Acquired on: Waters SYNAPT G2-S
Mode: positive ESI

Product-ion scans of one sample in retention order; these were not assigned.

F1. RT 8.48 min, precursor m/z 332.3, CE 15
| m/z | rel. int. |
|---|---|
| 79.0 | 6 |
| 81.1 | 11 |
| 91.1 | 33 |
| 120.9 | 5 |
| 138.9 | 15 |
| 157.0 | 8 |
| 159.0 | 12 |
| 163.0 | 5 |
| 165.0 | 9 |
| 219.0 | 13 |
| 220.0 | 4 |
| 240.3 | 52 |
| 241.3 | 9 |
| 332.3 | 100 |

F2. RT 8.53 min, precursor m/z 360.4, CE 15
| m/z | rel. int. |
|---|---|
| 52.1 | 48 |
| 114.8 | 26 |
| 154.3 | 38 |
| 161.9 | 48 |
| 210.4 | 26 |
| 268.3 | 100 |
| 268.3 | 25 |
| 279.1 | 26 |
| 297.5 | 31 |
| 305.1 | 27 |
| 312.3 | 26 |
| 332.2 | 27 |
| 334.8 | 29 |
| 360.4 | 85 |

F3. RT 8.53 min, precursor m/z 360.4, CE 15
| m/z | rel. int. |
|---|---|
| 54.5 | 10 |
| 91.1 | 24 |
| 126.1 | 17 |
| 230.1 | 11 |
| 231.8 | 16 |
| 233.9 | 27 |
| 268.3 | 13 |
| 268.3 | 18 |
| 269.3 | 11 |
| 277.0 | 10 |
| 279.1 | 10 |
| 304.2 | 9 |
| 360.3 | 26 |
| 360.4 | 100 |

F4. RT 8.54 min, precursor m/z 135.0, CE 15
| m/z | rel. int. |
|---|---|
| 63.1 | 73 |
| 65.6 | 51 |
| 67.9 | 40 |
| 73.7 | 63 |
| 82.8 | 59 |
| 89.7 | 79 |
| 97.8 | 40 |
| 98.6 | 64 |
| 102.1 | 38 |
| 109.0 | 68 |
| 113.0 | 56 |
| 127.7 | 100 |
| 133.2 | 51 |
| 135.0 | 45 |

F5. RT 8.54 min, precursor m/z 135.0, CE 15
| m/z | rel. int. |
|---|---|
| 52.0 | 36 |
| 60.8 | 53 |
| 62.5 | 59 |
| 63.0 | 77 |
| 73.6 | 100 |
| 77.0 | 49 |
| 90.3 | 58 |
| 104.8 | 38 |
| 125.7 | 72 |
| 135.0 | 41 |

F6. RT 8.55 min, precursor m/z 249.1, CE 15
| m/z | rel. int. |
|---|---|
| 52.8 | 62 |
| 53.0 | 80 |
| 70.7 | 51 |
| 77.2 | 71 |
| 89.6 | 56 |
| 95.5 | 72 |
| 124.7 | 54 |
| 142.1 | 74 |
| 147.0 | 71 |
| 157.7 | 100 |
| 193.0 | 64 |
| 226.7 | 54 |
| 235.1 | 61 |
| 246.6 | 71 |

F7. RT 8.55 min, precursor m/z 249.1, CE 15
| m/z | rel. int. |
|---|---|
| 82.3 | 52 |
| 100.3 | 37 |
| 104.8 | 75 |
| 117.4 | 100 |
| 122.3 | 31 |
| 128.1 | 44 |
| 130.1 | 31 |
| 133.8 | 54 |
| 170.8 | 50 |
| 183.0 | 50 |
| 200.0 | 27 |
| 244.1 | 40 |

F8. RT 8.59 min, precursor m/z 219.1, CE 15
| m/z | rel. int. |
|---|---|
| 79.4 | 100 |
| 80.5 | 54 |
| 81.6 | 51 |
| 99.0 | 65 |
| 107.0 | 50 |
| 109.1 | 67 |
| 109.8 | 85 |
| 118.5 | 54 |
| 133.6 | 56 |
| 178.6 | 64 |
| 183.1 | 67 |
| 192.1 | 76 |
| 200.0 | 65 |
| 205.6 | 99 |

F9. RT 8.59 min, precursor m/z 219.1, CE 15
| m/z | rel. int. |
|---|---|
| 81.5 | 17 |
| 97.1 | 20 |
| 99.0 | 19 |
| 111.0 | 21 |
| 112.0 | 38 |
| 117.0 | 28 |
| 120.2 | 47 |
| 140.1 | 21 |
| 141.0 | 26 |
| 164.3 | 35 |
| 183.1 | 100 |
| 184.1 | 41 |
| 202.3 | 27 |
| 219.1 | 40 |

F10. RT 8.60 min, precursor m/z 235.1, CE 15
| m/z | rel. int. |
|---|---|
| 56.1 | 34 |
| 68.0 | 34 |
| 74.6 | 38 |
| 79.4 | 49 |
| 109.6 | 40 |
| 109.7 | 35 |
| 110.8 | 74 |
| 113.2 | 31 |
| 120.9 | 35 |
| 121.4 | 37 |
| 132.6 | 52 |
| 153.5 | 100 |
| 167.3 | 44 |
| 179.3 | 58 |

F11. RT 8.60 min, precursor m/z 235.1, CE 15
| m/z | rel. int. |
|---|---|
| 76.6 | 56 |
| 124.4 | 70 |
| 134.4 | 100 |
| 138.9 | 62 |
| 184.9 | 70 |
| 201.0 | 70 |
| 204.0 | 52 |
| 218.6 | 70 |
| 219.1 | 70 |
| 226.9 | 59 |
| 233.4 | 96 |
| 235.1 | 74 |

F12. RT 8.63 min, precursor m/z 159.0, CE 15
| m/z | rel. int. |
|---|---|
| 53.9 | 24 |
| 67.4 | 23 |
| 75.8 | 26 |
| 82.7 | 28 |
| 87.1 | 43 |
| 117.0 | 100 |
| 117.1 | 25 |
| 121.8 | 37 |
| 133.0 | 26 |
| 133.4 | 58 |
| 141.3 | 27 |
| 144.5 | 31 |
| 145.9 | 22 |
| 154.5 | 30 |

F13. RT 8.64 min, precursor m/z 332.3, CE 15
| m/z | rel. int. |
|---|---|
| 81.1 | 7 |
| 91.1 | 48 |
| 138.9 | 22 |
| 158.0 | 7 |
| 163.0 | 8 |
| 181.0 | 7 |
| 201.0 | 6 |
| 219.0 | 12 |
| 240.3 | 55 |
| 241.3 | 7 |
| 241.3 | 12 |
| 259.7 | 5 |
| 262.1 | 4 |
| 332.3 | 100 |

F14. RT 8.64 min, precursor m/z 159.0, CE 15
| m/z | rel. int. |
|---|---|
| 77.0 | 94 |
| 85.0 | 78 |
| 85.9 | 59 |
| 87.0 | 44 |
| 89.0 | 56 |
| 89.0 | 50 |
| 93.0 | 59 |
| 111.0 | 47 |
| 113.0 | 100 |
| 119.8 | 59 |
| 127.0 | 47 |
| 129.1 | 94 |
| 141.0 | 52 |

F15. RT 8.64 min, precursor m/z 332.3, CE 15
| m/z | rel. int. |
|---|---|
| 91.1 | 26 |
| 92.1 | 8 |
| 138.9 | 15 |
| 159.0 | 12 |
| 163.0 | 7 |
| 197.6 | 5 |
| 201.0 | 5 |
| 203.0 | 5 |
| 233.0 | 4 |
| 240.3 | 62 |
| 241.3 | 8 |
| 243.5 | 4 |
| 261.0 | 7 |
| 332.3 | 100 |

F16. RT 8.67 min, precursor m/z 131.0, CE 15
| m/z | rel. int. |
|---|---|
| 55.3 | 100 |
| 56.4 | 33 |
| 57.1 | 50 |
| 63.0 | 38 |
| 64.5 | 33 |
| 87.2 | 51 |
| 90.8 | 37 |
| 94.2 | 40 |
| 102.0 | 52 |
| 104.1 | 90 |
| 104.9 | 40 |
| 104.9 | 55 |
| 117.0 | 49 |
| 121.2 | 32 |

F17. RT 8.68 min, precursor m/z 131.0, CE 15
| m/z | rel. int. |
|---|---|
| 68.3 | 69 |
| 93.1 | 100 |
| 110.6 | 72 |

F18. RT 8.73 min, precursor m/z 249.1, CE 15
| m/z | rel. int. |
|---|---|
| 56.7 | 46 |
| 59.2 | 49 |
| 63.6 | 61 |
| 91.3 | 60 |
| 112.4 | 100 |
| 145.2 | 58 |
| 148.9 | 70 |
| 153.5 | 48 |
| 162.8 | 51 |
| 192.1 | 80 |
| 203.9 | 85 |
| 213.4 | 46 |
| 218.8 | 85 |
| 219.9 | 74 |

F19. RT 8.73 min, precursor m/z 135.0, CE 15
| m/z | rel. int. |
|---|---|
| 67.3 | 55 |
| 104.1 | 100 |
| 107.8 | 69 |
| 110.5 | 69 |

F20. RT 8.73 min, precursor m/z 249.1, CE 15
| m/z | rel. int. |
|---|---|
| 66.3 | 100 |
| 141.0 | 67 |
| 171.2 | 36 |
| 249.1 | 36 |

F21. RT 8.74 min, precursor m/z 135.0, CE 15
| m/z | rel. int. |
|---|---|
| 130.1 | 100 |

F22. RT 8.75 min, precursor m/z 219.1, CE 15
| m/z | rel. int. |
|---|---|
| 99.0 | 37 |
| 113.0 | 32 |
| 114.6 | 16 |
| 119.2 | 23 |
| 136.5 | 25 |
| 143.2 | 19 |
| 151.9 | 28 |
| 159.0 | 31 |
| 160.5 | 17 |
| 163.7 | 20 |
| 183.1 | 100 |
| 207.0 | 23 |
| 210.7 | 18 |
| 215.2 | 34 |

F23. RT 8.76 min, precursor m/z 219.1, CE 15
| m/z | rel. int. |
|---|---|
| 83.1 | 32 |
| 99.0 | 100 |
| 115.0 | 36 |
| 117.0 | 24 |
| 127.0 | 27 |
| 131.0 | 53 |
| 141.0 | 32 |
| 143.1 | 23 |
| 151.9 | 20 |
| 157.3 | 64 |
| 159.0 | 45 |
| 180.8 | 20 |
| 183.1 | 46 |
| 192.0 | 24 |

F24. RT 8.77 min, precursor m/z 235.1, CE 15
| m/z | rel. int. |
|---|---|
| 63.5 | 54 |
| 64.4 | 42 |
| 82.0 | 53 |
| 107.1 | 45 |
| 132.3 | 34 |
| 139.3 | 61 |
| 139.4 | 50 |
| 171.5 | 100 |
| 173.8 | 38 |
| 184.2 | 51 |
| 229.3 | 45 |
| 230.0 | 54 |
| 232.1 | 55 |
| 235.1 | 34 |

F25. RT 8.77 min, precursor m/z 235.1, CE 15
| m/z | rel. int. |
|---|---|
| 89.7 | 25 |
| 99.9 | 44 |
| 101.2 | 31 |
| 109.6 | 26 |
| 118.7 | 28 |
| 135.7 | 35 |
| 138.9 | 51 |
| 139.9 | 35 |
| 150.7 | 22 |
| 155.9 | 22 |
| 159.0 | 28 |
| 166.9 | 24 |
| 208.1 | 34 |
| 222.4 | 100 |

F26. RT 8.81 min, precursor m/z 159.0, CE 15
| m/z | rel. int. |
|---|---|
| 67.0 | 66 |
| 70.2 | 44 |
| 71.7 | 19 |
| 78.2 | 19 |
| 81.1 | 27 |
| 89.0 | 19 |
| 89.4 | 64 |
| 105.0 | 22 |
| 111.0 | 36 |
| 117.0 | 100 |
| 122.9 | 20 |
| 125.5 | 27 |
| 133.1 | 19 |
| 149.4 | 24 |

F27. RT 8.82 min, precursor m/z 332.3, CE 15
| m/z | rel. int. |
|---|---|
| 79.1 | 5 |
| 80.1 | 13 |
| 91.1 | 15 |
| 138.9 | 15 |
| 157.0 | 8 |
| 173.0 | 7 |
| 201.0 | 7 |
| 219.0 | 11 |
| 221.0 | 6 |
| 240.3 | 46 |
| 241.3 | 15 |
| 244.2 | 6 |
| 262.1 | 8 |
| 332.3 | 100 |

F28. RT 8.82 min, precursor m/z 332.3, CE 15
| m/z | rel. int. |
|---|---|
| 79.0 | 6 |
| 79.1 | 8 |
| 91.1 | 41 |
| 92.1 | 6 |
| 131.0 | 7 |
| 138.9 | 29 |
| 159.0 | 10 |
| 163.0 | 12 |
| 191.0 | 9 |
| 195.0 | 10 |
| 240.3 | 63 |
| 241.3 | 6 |
| 261.1 | 9 |
| 332.3 | 100 |

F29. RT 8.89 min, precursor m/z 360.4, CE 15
| m/z | rel. int. |
|---|---|
| 53.5 | 17 |
| 65.2 | 18 |
| 91.1 | 28 |
| 120.1 | 18 |
| 131.5 | 19 |
| 137.0 | 17 |
| 147.3 | 24 |
| 185.9 | 17 |
| 218.9 | 21 |
| 253.3 | 19 |
| 268.3 | 78 |
| 298.7 | 19 |
| 360.4 | 100 |
| 360.4 | 48 |

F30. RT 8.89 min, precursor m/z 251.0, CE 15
| m/z | rel. int. |
|---|---|
| 107.6 | 26 |
| 129.5 | 28 |
| 135.0 | 45 |
| 138.9 | 81 |
| 157.0 | 69 |
| 187.6 | 29 |
| 205.9 | 100 |
| 207.1 | 24 |
| 238.1 | 31 |
| 246.1 | 43 |

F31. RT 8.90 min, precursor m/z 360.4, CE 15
| m/z | rel. int. |
|---|---|
| 54.7 | 13 |
| 79.2 | 22 |
| 82.1 | 19 |
| 164.1 | 17 |
| 194.0 | 12 |
| 205.0 | 16 |
| 219.0 | 19 |
| 268.3 | 40 |
| 269.1 | 27 |
| 293.7 | 11 |
| 296.3 | 15 |
| 300.0 | 19 |
| 341.7 | 15 |
| 360.4 | 100 |

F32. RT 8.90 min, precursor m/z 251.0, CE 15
| m/z | rel. int. |
|---|---|
| 131.0 | 53 |
| 135.0 | 100 |
| 138.9 | 62 |
| 159.0 | 40 |
| 177.0 | 38 |

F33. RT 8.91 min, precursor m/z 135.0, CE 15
| m/z | rel. int. |
|---|---|
| 59.3 | 62 |
| 62.5 | 51 |
| 67.9 | 43 |
| 75.5 | 29 |
| 85.7 | 34 |
| 93.8 | 36 |
| 94.8 | 33 |
| 98.1 | 87 |
| 105.6 | 100 |
| 106.0 | 31 |
| 112.0 | 29 |
| 118.9 | 34 |
| 120.6 | 29 |
| 127.0 | 33 |

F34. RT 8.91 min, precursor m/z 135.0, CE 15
| m/z | rel. int. |
|---|---|
| 50.6 | 40 |
| 53.8 | 56 |
| 104.9 | 100 |
| 106.0 | 52 |
| 121.0 | 83 |

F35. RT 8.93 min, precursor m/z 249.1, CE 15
| m/z | rel. int. |
|---|---|
| 64.1 | 99 |
| 82.2 | 55 |
| 98.1 | 58 |
| 103.3 | 58 |
| 127.3 | 70 |
| 132.6 | 64 |
| 159.1 | 91 |
| 184.2 | 100 |
| 187.8 | 57 |
| 195.1 | 62 |
| 195.2 | 96 |
| 200.1 | 59 |
| 220.9 | 63 |
| 232.8 | 67 |

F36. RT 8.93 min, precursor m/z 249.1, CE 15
| m/z | rel. int. |
|---|---|
| 58.1 | 97 |
| 84.0 | 59 |
| 88.5 | 71 |
| 97.7 | 53 |
| 101.0 | 65 |
| 108.4 | 56 |
| 116.0 | 65 |
| 144.4 | 65 |
| 162.5 | 62 |
| 189.3 | 44 |
| 214.1 | 50 |
| 225.0 | 100 |
| 238.8 | 53 |

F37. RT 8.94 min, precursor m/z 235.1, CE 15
| m/z | rel. int. |
|---|---|
| 65.3 | 55 |
| 65.3 | 55 |
| 85.1 | 66 |
| 91.5 | 57 |
| 91.9 | 88 |
| 102.0 | 94 |
| 127.1 | 66 |
| 127.6 | 58 |
| 155.0 | 72 |
| 166.0 | 76 |
| 183.1 | 62 |
| 187.3 | 100 |
| 216.0 | 72 |
| 224.2 | 57 |

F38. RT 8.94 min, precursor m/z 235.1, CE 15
| m/z | rel. int. |
|---|---|
| 65.3 | 40 |
| 95.8 | 37 |
| 101.0 | 50 |
| 120.6 | 37 |
| 131.0 | 57 |
| 138.9 | 100 |
| 139.2 | 70 |
| 145.0 | 78 |
| 147.7 | 60 |
| 157.0 | 50 |
| 160.2 | 47 |
| 177.0 | 47 |
| 193.0 | 85 |
| 224.2 | 60 |

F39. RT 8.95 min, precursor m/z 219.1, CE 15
| m/z | rel. int. |
|---|---|
| 64.2 | 52 |
| 79.0 | 100 |
| 90.0 | 51 |
| 90.3 | 55 |
| 93.1 | 51 |
| 111.2 | 55 |
| 125.0 | 58 |
| 134.2 | 54 |
| 162.6 | 63 |
| 174.4 | 83 |
| 183.1 | 81 |
| 198.7 | 48 |
| 200.0 | 48 |
| 200.7 | 54 |

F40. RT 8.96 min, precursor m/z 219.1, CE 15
| m/z | rel. int. |
|---|---|
| 99.0 | 21 |
| 99.0 | 51 |
| 108.9 | 38 |
| 129.0 | 17 |
| 130.3 | 49 |
| 178.2 | 17 |
| 178.8 | 19 |
| 179.6 | 19 |
| 181.8 | 31 |
| 182.1 | 30 |
| 183.1 | 100 |
| 190.1 | 49 |
| 202.3 | 56 |
| 203.1 | 21 |

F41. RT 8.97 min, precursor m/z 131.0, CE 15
| m/z | rel. int. |
|---|---|
| 50.2 | 48 |
| 51.1 | 47 |
| 57.7 | 100 |
| 61.6 | 43 |
| 62.6 | 40 |
| 63.2 | 54 |
| 86.6 | 69 |
| 90.9 | 58 |
| 95.2 | 40 |
| 113.0 | 61 |
| 113.9 | 61 |
| 114.9 | 44 |
| 121.0 | 81 |
| 125.5 | 69 |

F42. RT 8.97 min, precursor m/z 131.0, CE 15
| m/z | rel. int. |
|---|---|
| 54.1 | 100 |
| 64.8 | 70 |
| 85.9 | 30 |
| 89.4 | 40 |
| 104.9 | 96 |
| 109.6 | 48 |
| 113.0 | 46 |
| 116.7 | 62 |
| 128.2 | 34 |

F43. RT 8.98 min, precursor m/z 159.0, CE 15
| m/z | rel. int. |
|---|---|
| 63.2 | 53 |
| 63.2 | 100 |
| 70.4 | 86 |
| 76.7 | 52 |
| 83.8 | 46 |
| 94.3 | 55 |
| 100.7 | 53 |
| 106.6 | 61 |
| 107.8 | 44 |
| 117.0 | 46 |
| 119.0 | 45 |
| 124.5 | 64 |
| 140.9 | 45 |
| 144.9 | 59 |

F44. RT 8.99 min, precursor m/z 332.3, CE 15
| m/z | rel. int. |
|---|---|
| 79.0 | 6 |
| 91.1 | 34 |
| 123.0 | 8 |
| 139.0 | 21 |
| 163.0 | 6 |
| 165.0 | 7 |
| 191.0 | 9 |
| 191.0 | 7 |
| 219.0 | 8 |
| 228.9 | 7 |
| 240.3 | 52 |
| 241.3 | 10 |
| 261.1 | 9 |
| 332.3 | 100 |

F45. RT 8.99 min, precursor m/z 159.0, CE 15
| m/z | rel. int. |
|---|---|
| 52.9 | 48 |
| 87.0 | 46 |
| 87.0 | 25 |
| 102.5 | 29 |
| 103.0 | 28 |
| 105.0 | 25 |
| 115.0 | 73 |
| 117.0 | 100 |
| 123.0 | 36 |
| 141.0 | 33 |
| 142.0 | 38 |
| 152.5 | 36 |

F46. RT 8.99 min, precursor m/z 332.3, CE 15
| m/z | rel. int. |
|---|---|
| 91.1 | 32 |
| 138.9 | 19 |
| 141.0 | 6 |
| 157.0 | 15 |
| 163.0 | 10 |
| 191.0 | 8 |
| 197.5 | 6 |
| 219.0 | 7 |
| 240.3 | 44 |
| 241.3 | 7 |
| 241.3 | 8 |
| 261.1 | 16 |
| 261.1 | 6 |
| 332.3 | 100 |

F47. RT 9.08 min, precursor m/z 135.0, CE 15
| m/z | rel. int. |
|---|---|
| 56.8 | 41 |
| 60.1 | 33 |
| 65.9 | 31 |
| 69.5 | 97 |
| 75.1 | 100 |
| 76.2 | 46 |
| 76.3 | 31 |
| 83.8 | 32 |
| 96.9 | 68 |
| 116.1 | 51 |
| 118.9 | 49 |
| 122.7 | 42 |
| 124.7 | 52 |
| 127.2 | 45 |

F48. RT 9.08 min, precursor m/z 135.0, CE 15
| m/z | rel. int. |
|---|---|
| 65.9 | 59 |
| 75.3 | 78 |
| 92.3 | 70 |
| 92.9 | 100 |
| 119.4 | 96 |

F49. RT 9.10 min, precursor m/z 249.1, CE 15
| m/z | rel. int. |
|---|---|
| 59.7 | 100 |
| 62.4 | 48 |
| 81.4 | 42 |
| 84.0 | 54 |
| 86.8 | 58 |
| 131.8 | 48 |
| 145.5 | 39 |
| 149.2 | 43 |
| 156.6 | 39 |
| 158.7 | 45 |
| 169.0 | 38 |
| 202.2 | 48 |
| 222.1 | 43 |
| 228.3 | 64 |

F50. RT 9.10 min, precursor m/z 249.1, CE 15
| m/z | rel. int. |
|---|---|
| 73.2 | 59 |
| 85.8 | 95 |
| 99.5 | 67 |
| 123.1 | 56 |
| 135.9 | 67 |
| 137.4 | 44 |
| 146.0 | 72 |
| 181.0 | 67 |
| 202.7 | 59 |
| 203.5 | 56 |
| 229.0 | 100 |
| 230.1 | 41 |
| 231.5 | 56 |
| 249.1 | 41 |

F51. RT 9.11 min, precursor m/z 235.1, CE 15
| m/z | rel. int. |
|---|---|
| 52.2 | 40 |
| 60.3 | 47 |
| 70.3 | 44 |
| 76.3 | 40 |
| 79.0 | 93 |
| 88.6 | 40 |
| 97.1 | 44 |
| 116.2 | 65 |
| 138.9 | 81 |
| 157.2 | 100 |
| 166.3 | 50 |
| 176.0 | 66 |
| 218.5 | 66 |
| 235.1 | 64 |

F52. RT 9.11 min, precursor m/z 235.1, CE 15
| m/z | rel. int. |
|---|---|
| 102.0 | 100 |
| 118.0 | 53 |
| 120.9 | 43 |
| 123.1 | 33 |
| 131.4 | 45 |
| 138.9 | 63 |
| 139.9 | 43 |
| 159.0 | 84 |
| 177.0 | 45 |
| 191.0 | 29 |
| 196.0 | 31 |
| 216.7 | 51 |
| 227.4 | 76 |
| 235.1 | 51 |

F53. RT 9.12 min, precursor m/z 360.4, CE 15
| m/z | rel. int. |
|---|---|
| 115.8 | 29 |
| 145.1 | 26 |
| 152.8 | 24 |
| 153.2 | 21 |
| 183.0 | 22 |
| 208.3 | 27 |
| 216.2 | 21 |
| 268.3 | 55 |
| 275.5 | 28 |
| 291.4 | 20 |
| 308.5 | 20 |
| 314.9 | 25 |
| 360.4 | 100 |
| 360.4 | 30 |

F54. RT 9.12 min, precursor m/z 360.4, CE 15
| m/z | rel. int. |
|---|---|
| 91.1 | 12 |
| 106.7 | 48 |
| 139.2 | 11 |
| 139.6 | 13 |
| 149.0 | 22 |
| 182.9 | 11 |
| 211.6 | 12 |
| 234.0 | 13 |
| 240.3 | 13 |
| 258.1 | 14 |
| 268.3 | 18 |
| 338.2 | 13 |
| 360.3 | 26 |
| 360.4 | 100 |

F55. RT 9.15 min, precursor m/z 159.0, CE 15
| m/z | rel. int. |
|---|---|
| 68.9 | 78 |
| 69.5 | 60 |
| 75.9 | 63 |
| 78.0 | 58 |
| 79.0 | 100 |
| 87.0 | 69 |
| 89.7 | 86 |
| 93.8 | 74 |
| 116.5 | 63 |
| 117.0 | 62 |
| 121.8 | 74 |
| 123.9 | 75 |
| 129.0 | 63 |
| 141.0 | 71 |

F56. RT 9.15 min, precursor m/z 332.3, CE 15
| m/z | rel. int. |
|---|---|
| 84.9 | 10 |
| 91.1 | 26 |
| 134.3 | 8 |
| 138.9 | 56 |
| 163.0 | 27 |
| 195.0 | 11 |
| 201.0 | 12 |
| 201.3 | 10 |
| 240.3 | 85 |
| 248.3 | 12 |
| 255.0 | 7 |
| 285.5 | 7 |
| 303.2 | 7 |
| 332.3 | 100 |

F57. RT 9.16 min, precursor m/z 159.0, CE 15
| m/z | rel. int. |
|---|---|
| 79.0 | 42 |
| 82.7 | 27 |
| 85.0 | 27 |
| 87.0 | 24 |
| 111.0 | 30 |
| 117.0 | 15 |
| 141.0 | 14 |
| 159.0 | 100 |

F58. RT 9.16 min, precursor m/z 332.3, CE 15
| m/z | rel. int. |
|---|---|
| 79.0 | 7 |
| 91.1 | 21 |
| 123.0 | 5 |
| 138.9 | 36 |
| 141.0 | 8 |
| 159.0 | 6 |
| 165.0 | 6 |
| 166.9 | 5 |
| 195.0 | 6 |
| 240.3 | 22 |
| 240.3 | 25 |
| 241.3 | 15 |
| 261.1 | 7 |
| 332.3 | 100 |

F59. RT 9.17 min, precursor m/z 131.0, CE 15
| m/z | rel. int. |
|---|---|
| 52.9 | 80 |
| 54.5 | 58 |
| 54.5 | 68 |
| 60.0 | 100 |
| 70.3 | 85 |
| 71.5 | 46 |
| 81.6 | 49 |
| 86.9 | 49 |
| 102.0 | 65 |
| 107.6 | 69 |
| 110.7 | 52 |
| 113.6 | 55 |
| 118.5 | 100 |
| 118.7 | 49 |

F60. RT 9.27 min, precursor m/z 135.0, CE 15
| m/z | rel. int. |
|---|---|
| 114.1 | 100 |
